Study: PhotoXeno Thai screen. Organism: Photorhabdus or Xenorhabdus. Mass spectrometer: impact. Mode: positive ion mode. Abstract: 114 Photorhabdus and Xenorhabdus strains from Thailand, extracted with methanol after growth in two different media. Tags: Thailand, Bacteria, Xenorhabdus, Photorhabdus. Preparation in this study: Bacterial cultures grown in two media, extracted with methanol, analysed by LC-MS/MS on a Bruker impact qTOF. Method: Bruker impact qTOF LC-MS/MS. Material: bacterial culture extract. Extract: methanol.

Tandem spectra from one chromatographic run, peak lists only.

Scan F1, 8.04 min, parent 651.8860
strong (>30%): 133.085 102.066 124.080 177.112
medium (5-30%): 146.094 144.076 117.090 166.090 155.098 188.104 168.107 221.139 131.069 134.088

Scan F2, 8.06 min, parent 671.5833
strong (>30%): 133.085 102.066 124.080 177.112 146.093
medium (5-30%): 144.076 166.090 117.090 168.107 155.099 188.102 210.116 232.129 221.138

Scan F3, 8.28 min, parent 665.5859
strong (>30%): 133.085 124.080 102.066 177.112 146.093
medium (5-30%): 144.076 117.090 155.099 166.090 188.103 168.107 99.079 221.138 131.069

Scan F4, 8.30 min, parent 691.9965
strong (>30%): 133.085 124.080 102.066 177.112
medium (5-30%): 144.076 146.094 166.090 117.090 99.080 188.103 155.099 168.107 221.139 210.116

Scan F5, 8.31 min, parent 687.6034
strong (>30%): 133.085 102.067 124.080 177.112
medium (5-30%): 144.077 146.093 117.090 166.090 155.099 188.103 168.106 99.079 221.139 131.070

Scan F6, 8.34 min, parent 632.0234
strong (>30%): 133.085 102.066 124.080 177.112 146.093
medium (5-30%): 144.076 166.090 168.106 117.090 155.098 188.103 221.138 210.116 99.079

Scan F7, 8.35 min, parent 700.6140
strong (>30%): 133.085 124.080 102.066 177.112 144.077
medium (5-30%): 117.090 146.093 166.089 155.098 188.103 168.106 221.137 99.078 190.120

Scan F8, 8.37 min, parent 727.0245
strong (>30%): 133.085 177.112 124.080 146.093
medium (5-30%): 117.091 221.138 102.067 168.107 155.099 166.090 144.076 188.104 199.125 210.115

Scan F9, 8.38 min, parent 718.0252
strong (>30%): 133.085 102.067 124.080 177.112 144.076
medium (5-30%): 166.090 117.090 146.093 188.103 221.138 131.069 210.115 134.089 155.099

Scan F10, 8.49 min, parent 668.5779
strong (>30%): 133.086 124.080 102.066 177.112
medium (5-30%): 146.093 144.077 166.090 117.090 155.099 168.107 188.103 99.079 115.074 221.139

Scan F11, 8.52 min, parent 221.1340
strong (>30%): 149.023 121.029 134.955
medium (5-30%): 181.099 149.043 189.071 191.086 101.948 118.065 148.098 132.939 134.975 120.989 178.068

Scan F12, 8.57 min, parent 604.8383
strong (>30%): 133.085 124.080 177.112 102.066 146.093
medium (5-30%): 221.138 155.099 199.125 117.090 168.107 166.090 144.076 99.079 188.103

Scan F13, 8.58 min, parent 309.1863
strong (>30%): 136.973 152.944
medium (5-30%): 150.949 154.985 209.118 134.923 146.032 126.955 212.127 170.960 271.145 118.999 134.976 175.035

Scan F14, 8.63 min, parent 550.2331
strong (>30%): 102.066 452.262 133.086 124.079 208.058 177.112
medium (5-30%): 453.265 146.093 144.076 267.193 166.090 155.099 168.107 188.104

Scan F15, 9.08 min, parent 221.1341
strong (>30%): 134.955 162.947 149.025
medium (5-30%): 132.005 131.052 150.029 126.967 152.969 179.964 140.003 118.922 123.077 135.096 136.116

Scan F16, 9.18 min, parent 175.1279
strong (>30%): 101.002 128.062
medium (5-30%): 115.052 117.056 120.080 103.054 128.104 119.024 104.009 116.002 134.956 146.007 124.097 102.952

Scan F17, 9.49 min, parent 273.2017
strong (>30%): 167.060 140.050 107.085 150.952 197.127 107.010
medium (5-30%): 170.953 216.139 194.990 136.973 166.991 248.128 128.974 136.921

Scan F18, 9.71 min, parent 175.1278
strong (>30%): 101.002 116.005 123.091
medium (5-30%): 149.105 129.068 104.049 144.080 97.993 138.037 155.060 158.011 95.062 158.091 119.012

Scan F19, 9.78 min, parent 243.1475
strong (>30%): 120.080 154.073
medium (5-30%): 98.978 98.059 107.000 168.919 130.061 185.024 114.929 152.900 142.018 175.036 121.113 105.068

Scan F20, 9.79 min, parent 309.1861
strong (>30%): 136.973 175.034 134.954 126.980 162.947
medium (5-30%): 156.889 119.001 111.083 174.931 154.941 103.006 154.983 119.082 156.985

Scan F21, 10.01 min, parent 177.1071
strong (>30%): 101.002 99.988 130.066 126.966
medium (5-30%): 116.004 103.053 132.937 105.068 101.949 108.068 106.999 144.992 162.055 102.044

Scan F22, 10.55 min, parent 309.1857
strong (>30%): 136.974
medium (5-30%): 140.965 156.892 152.944 119.001 164.961 132.995 260.919 133.035 96.043 124.992 115.007 175.910 116.970

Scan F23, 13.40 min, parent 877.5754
strong (>30%): 877.580
medium (5-30%): 133.085 117.090 177.112 144.076 99.080
weak (<5%): 166.091 124.080 102.067 115.074 188.103 146.094 210.116 175.133

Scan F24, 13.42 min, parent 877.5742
strong (>30%): 877.579
medium (5-30%): 133.086 117.090 177.112
weak (<5%): 102.066 166.090 124.080 144.077 188.103 99.079 115.075 146.093 232.129 175.133

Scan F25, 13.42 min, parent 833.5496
strong (>30%): 833.554 133.085
medium (5-30%): 117.090 177.113 124.080 102.066 166.091 144.076 99.079 115.075 146.094 188.103 175.133 108.085

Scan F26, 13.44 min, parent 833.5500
strong (>30%): 833.554 133.085
medium (5-30%): 117.090 177.112 102.067 144.077 124.080 166.090 99.079 188.103 115.075 146.093 108.085 175.133

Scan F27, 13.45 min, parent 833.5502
strong (>30%): 833.554 133.085
medium (5-30%): 117.090 177.112 144.077 166.090 102.066 124.080 99.079 188.103 146.093 115.074 108.085 175.133

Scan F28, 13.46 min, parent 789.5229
strong (>30%): 789.529 133.085
medium (5-30%): 117.090 102.066 124.080 177.112 144.076 166.090 99.079 108.085 115.074 146.093 175.133 188.103

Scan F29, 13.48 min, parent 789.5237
strong (>30%): 789.529 133.085 117.090
medium (5-30%): 124.080 177.112 102.066 146.093 166.090 99.079 144.076 115.075 108.084 188.103 221.138

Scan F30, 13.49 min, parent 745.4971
strong (>30%): 745.504 133.085 117.090 102.066 124.080
medium (5-30%): 177.112 144.076 146.093 166.090 115.074 99.080 188.103 108.085 210.116

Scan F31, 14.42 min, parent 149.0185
strong (>30%): 135.104 121.027 134.097
medium (5-30%): 133.960 107.072 126.966 120.037 120.079 103.953 131.962 103.052 123.098 143.181 118.063

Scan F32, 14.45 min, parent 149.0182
strong (>30%): 135.103
medium (5-30%): 121.964 121.029 120.084 131.960 107.070 132.082 106.065 131.059 132.068 105.955 121.074 104.052 96.080
